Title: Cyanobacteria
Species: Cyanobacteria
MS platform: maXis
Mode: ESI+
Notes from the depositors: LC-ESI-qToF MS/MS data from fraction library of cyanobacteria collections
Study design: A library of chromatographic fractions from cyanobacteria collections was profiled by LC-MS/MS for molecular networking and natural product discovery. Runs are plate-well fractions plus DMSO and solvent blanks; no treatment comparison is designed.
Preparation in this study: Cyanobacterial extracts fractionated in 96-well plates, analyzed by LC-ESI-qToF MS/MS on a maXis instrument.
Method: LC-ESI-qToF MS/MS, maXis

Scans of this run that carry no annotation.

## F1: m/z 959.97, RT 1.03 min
- Main peaks, 20-100%: 959.97
- Other peaks, 0-20%: 72.88	153.06	882.18	872.11	958.04	842.48	850.04	824.58	825.62	854.09	549.57	742.63

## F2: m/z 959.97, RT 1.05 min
- Main peaks, 20-100%: 959.96
- Other peaks, 0-20%: 886.62	833.63	812.11	844.13	924.89	959.85	810.77	888.96	831.28	646.13	836.30	825.14	871.14	958.01

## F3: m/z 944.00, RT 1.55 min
- Main peaks, 20-100%: 944.00
- Other peaks, 0-20%: 779.73	850.67	781.21	688.89	802.66	849.54	849.64	902.01	937.18	785.78	734.17	785.64	372.05	742.86	638.49	717.24	900.95	684.79	740.63	767.15	944.23

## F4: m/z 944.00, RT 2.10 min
- Main peaks, 20-100%: 944.00
- Other peaks, 0-20%: 279.19	742.73	243.42	863.73	836.13	569.06	816.98	928.21	652.92	773.95	809.71	879.95	811.61	211.09	239.10	854.12	815.62	885.37	944.13

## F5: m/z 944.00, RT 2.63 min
- Main peaks, 20-100%: 943.99
- Other peaks, 0-20%: 727.70	600.83	440.37	706.99	848.00	791.14	792.79	874.88	158.97	835.11	140.82	775.72	809.63

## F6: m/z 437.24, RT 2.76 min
- Main peaks, 20-100%: 437.24
- Other peaks, 0-20%: 435.21	216.91	296.53	294.35	149.03	300.91	435.06	163.11	255.96	192.94	288.92	232.93	419.84	437.13	403.57	204.10	389.20	354.83

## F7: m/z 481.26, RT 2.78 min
- Main peaks, 20-100%: 481.26
- Other peaks, 0-20%: 474.56	376.67	247.17	310.90	437.24	217.11	318.90	464.16	479.26	240.88	205.92	261.13	314.94	443.84	196.97	406.83	480.91	380.34	419.82	421.90	201.11

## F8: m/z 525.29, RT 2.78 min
- Main peaks, 20-100%: 525.29
- Other peaks, 0-20%: 370.88	315.86	446.86	453.98	525.41	444.55	303.12	404.87	252.91	437.90	340.94	417.10	421.88	218.08	332.86	388.90	131.49	493.31	141.99	316.85	359.43

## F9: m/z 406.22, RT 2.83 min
- Main peaks, 20-100%: 406.22
- Other peaks, 0-20%: 404.71	133.09	177.11	403.22	395.73	59.55	199.65	146.09	133.58	239.14	155.10	395.22	390.13	403.02	178.12	305.16	350.45	364.39	377.89	142.09	289.19

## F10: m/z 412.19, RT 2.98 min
- Main peaks, 20-100%: 412.19
- Other peaks, 0-20%: 392.22	410.23	374.21	262.14	166.07	214.09	132.08	102.07	303.07	102.18	196.09	199.16	373.36	174.04	203.50	360.19	105.06	351.89	235.03	220.09	221.47

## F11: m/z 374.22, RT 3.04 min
- Main peaks, 20-100%: 374.21
- Other peaks, 0-20%: 220.08	342.18	178.07	97.01	203.07	250.03	156.14	166.07	278.62	183.16	206.10	208.12	280.86	163.74	299.47	175.04	193.09	204.09	356.20	244.11	272.19

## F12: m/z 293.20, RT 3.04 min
- Main peaks, 20-100%: 279.69	211.13	293.19	202.12	212.10	194.08	293.24	280.19	220.13
- Other peaks, 0-20%: 211.63	231.10	206.63	291.12	156.14	244.09	249.11	139.04	202.63	213.10	129.91	160.96	220.63

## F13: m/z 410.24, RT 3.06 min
- Main peaks, 20-100%: 410.23	392.22	280.14	408.22	166.07
- Other peaks, 0-20%: 393.22	250.12	262.12	376.23	152.05	374.21	224.11	360.20	390.21	120.08	128.06	205.13	197.13	157.09	263.13	267.11	50.83

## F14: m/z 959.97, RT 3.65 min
- Main peaks, 20-100%: 959.97
- Other peaks, 0-20%: 402.23	626.47	444.37	839.23	957.38	321.09	900.70	862.09	861.45	179.08	757.68	861.89	916.64	483.22	855.24	291.17	550.29	681.74	642.77	878.64	371.07

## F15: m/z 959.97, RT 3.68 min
- Main peaks, 20-100%: 959.97
- Other peaks, 0-20%: 799.35	249.12	824.61	442.59	325.31	851.24	917.73	736.70	814.19	544.45	704.67	402.23	654.70	657.78	680.64	358.21	261.12	554.11	575.82	823.40	817.23

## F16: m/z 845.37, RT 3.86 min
- Main peaks, 20-100%: 454.15	373.09	456.15	436.14	321.09	375.09	355.08	323.05	339.10
- Other peaks, 0-20%: 438.14	455.15	243.05	323.09	341.06	457.15	309.09	218.99	357.07	225.02	374.09	458.15	255.05

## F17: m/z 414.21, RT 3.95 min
- Main peaks, 20-100%: 414.21
- Other peaks, 0-20%: 396.21	397.20	412.18	360.89	399.99	175.11	333.16	408.06	258.90	414.34	254.22	300.21	312.54	141.12	217.08	385.21	161.10	280.17	325.47	354.24	195.65

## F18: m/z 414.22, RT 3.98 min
- Main peaks, 20-100%: 414.21
- Other peaks, 0-20%: 396.20	397.20	302.89	187.07	370.88	382.18	220.05	336.14	398.20	361.43	162.97	310.92	197.79	119.09	197.97	300.09	334.15	334.21	326.92	385.14	262.13

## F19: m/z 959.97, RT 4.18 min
- Main peaks, 20-100%: 959.97
- Other peaks, 0-20%: 960.15	913.30	661.28	867.24	838.31	871.00	844.67	829.35	632.13	875.18	773.04	859.26	870.85	876.69	316.20	882.17	724.68	808.83	811.62	811.97	861.35

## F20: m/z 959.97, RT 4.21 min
- Main peaks, 20-100%: 959.96
- Other peaks, 0-20%: 884.63	101.63	731.13	59.66	858.59	422.86	832.27	390.52	700.81	523.12	611.26	816.80	920.81	217.10	845.61	813.67	856.68	864.93	321.09	658.72	846.72

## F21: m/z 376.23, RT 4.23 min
- Main peaks, 20-100%: 376.23	374.21
- Other peaks, 0-20%: 209.11	346.20	346.53	358.22	47.55	344.20	270.88	331.05	369.04	323.94	187.11	224.90	149.60	358.91	204.88	337.86	311.88	236.55	337.41	373.49

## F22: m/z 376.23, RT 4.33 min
- Main peaks, 20-100%: 376.23	374.22
- Other peaks, 0-20%: 344.20	181.11	204.89	143.62	228.18	290.92	149.10	55.36	331.07	196.08	329.41	245.87	287.16	136.39	323.91	360.22	193.08	326.20	358.89	162.10

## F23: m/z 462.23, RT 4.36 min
- Main peaks, 20-100%: 462.23
- Other peaks, 0-20%: 432.22	444.21	433.22	287.15	286.15	202.12	414.20	415.21	198.92	382.88	244.14	359.35	414.94	385.53	394.94	149.02	174.10	318.11	214.09	220.11	385.25

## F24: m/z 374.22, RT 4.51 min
- Main peaks, 20-100%: 374.21
- Other peaks, 0-20%: 137.04	344.21	161.10	152.05	288.17	342.19	227.14	315.97	107.05	358.22	148.11	274.13	342.24	179.08	193.07	218.12	318.91	72.28	185.09	145.07	180.08

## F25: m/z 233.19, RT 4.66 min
- Main peaks, 20-100%: 233.19
- Other peaks, 0-20%: 217.15	233.22	122.06	106.10	173.14	179.09	192.18	193.60	181.13	184.12	204.98	104.03	152.95	233.13	198.96	211.06	100.32	110.14	163.05	168.99	201.10

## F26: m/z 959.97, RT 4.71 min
- Main peaks, 20-100%: 959.97
- Other peaks, 0-20%: 706.20	829.20	863.70	817.15	918.93	839.65	872.27	915.21	277.11	585.40	623.72	874.67	811.12	589.79	842.76	879.13	91.74	692.66	718.68	837.15	873.68

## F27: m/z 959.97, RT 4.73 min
- Main peaks, 20-100%: 959.97
- Other peaks, 0-20%: 208.74	822.14	101.00	903.89	875.36	816.01	864.11	876.17	833.14	263.18	271.17	432.21	749.25	859.80	870.09	886.91	912.16	960.18	820.33	789.99	863.85

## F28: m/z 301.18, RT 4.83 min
- Main peaks, 20-100%: 301.18
- Other peaks, 0-20%: 297.10	264.89	269.92	299.19	268.10	297.90	187.11	242.22	101.95	147.00	255.11	256.15	183.12	298.90	301.32	163.98	182.11	258.94	207.17	210.01	71.63

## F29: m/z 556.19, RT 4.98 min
- Main peaks, 20-100%: 556.18
- Other peaks, 0-20%: 441.29	264.23	556.33	245.21	545.51	507.61	528.51	410.24	533.27	294.95	287.18	318.11	464.81	219.10	347.90	512.88	536.50	288.92	554.10	356.19	374.37

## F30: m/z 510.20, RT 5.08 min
- Main peaks, 20-100%: 510.20	398.23
- Other peaks, 0-20%: 358.24	376.25	210.12	453.80	493.22	188.10	227.14	287.16	421.35	220.13	399.15	399.78	159.08	242.14	446.36	485.82	208.90	442.30	442.79	371.86
